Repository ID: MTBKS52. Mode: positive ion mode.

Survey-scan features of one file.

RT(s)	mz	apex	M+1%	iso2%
548	131.981	6.9e0	-	-
549	102.100	7.1e0	-	-
550	139.046	4.1e0	-	-
551	119.049	5.1e0	-	-
552	432.236	7.5e1	-	-
552	144.980	9.7e0	-	-
552	388.176	5.2e1	-	-
552	109.024	8.6e0	-	-
553	795.303	1.4e1	-	-
553	160.988	6.1e0	-	-
554	156.969	2.2e1	-	-
554	115.959	1.2e1	-	-
554	140.012	8.1e0	-	-
554	182.982	4.4e1	-	-
555	236.963	1.0e1	-	-
555	100.017	5.2e0	-	-
556	126.970	4.1e0	-	-
556	145.962	8.8e0	-	-
557	112.517	1.8e1	-	-
557	253.925	8.1e0	-	-
557	141.964	6.0e1	-	-
557	260.877	4.2e0	-	-
558	111.523	2.7e1	-	-
559	113.967	4.6e1	-	-
559	154.992	2.6e1	-	-
559	100.510	2.5e1	-	-
559	171.992	2.3e1	-	-
560	153.994	9.9e0	-	-
561	100.011	7.1e0	-	-
561	110.018	6.4e1	-	-
562	275.896	9.1e0	-	-
563	140.992	1.5e1	-	-
563	187.957	7.1e0	-	-
563	101.074	1.3e1	-	-
563	185.971	7.1e0	-	-
564	153.986	1.7e1	-	-
564	102.512	4.1e0	-	-
564	129.046	9.1e0	-	-
565	102.005	1.1e1	-	-
566	141.962	7.8e1	-	-
566	111.521	3.0e1	-	-
567	184.992	3.9e1	-	-
567	126.972	8.8e0	-	-
568	154.990	2.5e1	-	-
568	143.961	2.3e1	-	-
569	102.027	1.9e1	-	-
570	182.978	4.0e1	-	-
570	260.885	1.1e1	-	-
570	236.948	1.5e1	-	-
571	110.019	5.5e1	-	-
571	141.009	1.5e1	-	-
571	114.968	1.3e1	-	-
572	130.968	8.3e1	-	-
572	101.066	2.0e1	-	-
572	201.009	1.9e1	-	-
572	114.016	6.1e0	-	-
573	113.023	2.0e1	-	-
574	101.012	5.1e0	-	-
576	141.964	7.1e1	-	-
576	114.023	4.9e0	-	-
577	169.985	1.8e1	-	-
577	201.006	2.3e1	-	-
577	112.518	1.6e1	-	-
578	182.983	3.8e1	-	-
579	184.983	4.9e1	-	-
579	111.523	3.2e1	-	-
579	158.008	2.6e1	-	-
579	159.959	1.7e1	-	-
579	165.984	1.1e1	-	-
579	258.879	1.5e1	-	-
580	110.020	5.9e1	-	-
581	157.995	2.2e1	-	-
581	110.516	1.2e1	-	-
582	114.971	1.5e1	-	-
582	109.019	4.1e0	-	-
583	101.049	9.0e0	-	-
583	130.970	8.1e1	-	-
584	155.001	2.4e1	-	-
584	128.955	5.1e1	-	-
584	126.972	9.1e0	-	-
585	185.970	5.1e0	-	-
585	141.964	7.4e1	-	-
585	101.071	1.1e1	-	-
586	184.983	5.5e1	-	-
586	149.952	1.5e1	-	-
586	110.018	5.6e1	-	-
586	147.965	9.1e0	-	-
588	100.511	3.0e1	-	-
589	183.085	2.1e1	-	-
590	111.516	2.5e1	-	-
590	200.999	1.2e1	-	-
591	128.951	3.1e1	-	-
592	143.041	9.0e0	-	-
592	149.975	9.2e0	-	-
593	144.984	8.0e0	-	-
594	143.966	3.4e1	-	-
594	129.052	4.1e0	-	-
595	130.011	1.2e1	-	-
595	114.017	7.1e0	-	-
597	115.963	1.0e1	-	-
